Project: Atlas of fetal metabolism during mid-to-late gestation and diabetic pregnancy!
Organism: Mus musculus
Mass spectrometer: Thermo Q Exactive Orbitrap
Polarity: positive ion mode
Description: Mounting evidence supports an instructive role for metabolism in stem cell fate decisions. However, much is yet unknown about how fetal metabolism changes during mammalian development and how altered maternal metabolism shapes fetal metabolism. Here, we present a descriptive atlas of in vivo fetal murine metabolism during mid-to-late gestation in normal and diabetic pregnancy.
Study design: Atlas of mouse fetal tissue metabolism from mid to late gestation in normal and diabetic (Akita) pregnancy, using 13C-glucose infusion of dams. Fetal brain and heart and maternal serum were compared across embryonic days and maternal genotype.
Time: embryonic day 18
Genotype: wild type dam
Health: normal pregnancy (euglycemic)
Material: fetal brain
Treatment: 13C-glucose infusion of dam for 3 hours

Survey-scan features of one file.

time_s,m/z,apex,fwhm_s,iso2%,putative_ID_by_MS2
85,504.321,1.1e7,15,5,
85,654.329,2.4e6,15,-,
85,836.540,1.2e6,18,24,
85,904.586,5.2e5,18,-,
85,884.540,4.0e5,15,42,
85,487.295,3.3e5,21,-,
85,812.540,3.0e5,12,-,
85,672.340,2.7e5,12,-,
88,808.580,2.2e6,21,-,
88,638.334,9.1e5,18,-,
88,804.549,6.7e5,24,-,
88,680.477,5.1e5,18,-,
88,81.505,5.0e5,12,-,
88,748.524,4.3e5,24,-,
88,902.574,3.6e5,24,-,
88,536.163,3.3e5,18,-,
88,792.549,3.2e5,24,-,
88,790.532,3.1e5,12,-,
88,740.517,2.1e5,24,-,
91,732.550,2.0e7,27,23,
91,758.566,5.9e6,27,-,
91,782.565,4.6e6,24,-,
91,730.534,4.3e6,24,-,
91,704.519,4.0e6,21,-,
91,806.565,2.9e6,24,-,PC 38:6; C46H80NO8P [M+H]+
91,786.597,1.6e6,27,-,PC 36:2; C44H84NO8P [M+H]+
91,810.596,1.4e6,24,21,PC 38:4; C46H84NO8P [M+H]+
91,81.394,1.0e6,24,-,
91,768.567,1.0e6,15,-,
91,780.550,9.7e5,24,-,
91,832.581,9.5e5,21,-,
91,764.519,8.8e5,21,25,
91,502.314,8.7e5,21,-,
91,452.320,8.2e5,21,-,
91,834.596,6.8e5,27,-,
91,282.147,6.7e5,30,-,
91,728.519,6.3e5,30,-,
91,754.535,5.0e5,24,-,
91,918.573,5.0e5,15,-,
91,778.534,3.7e5,24,-,
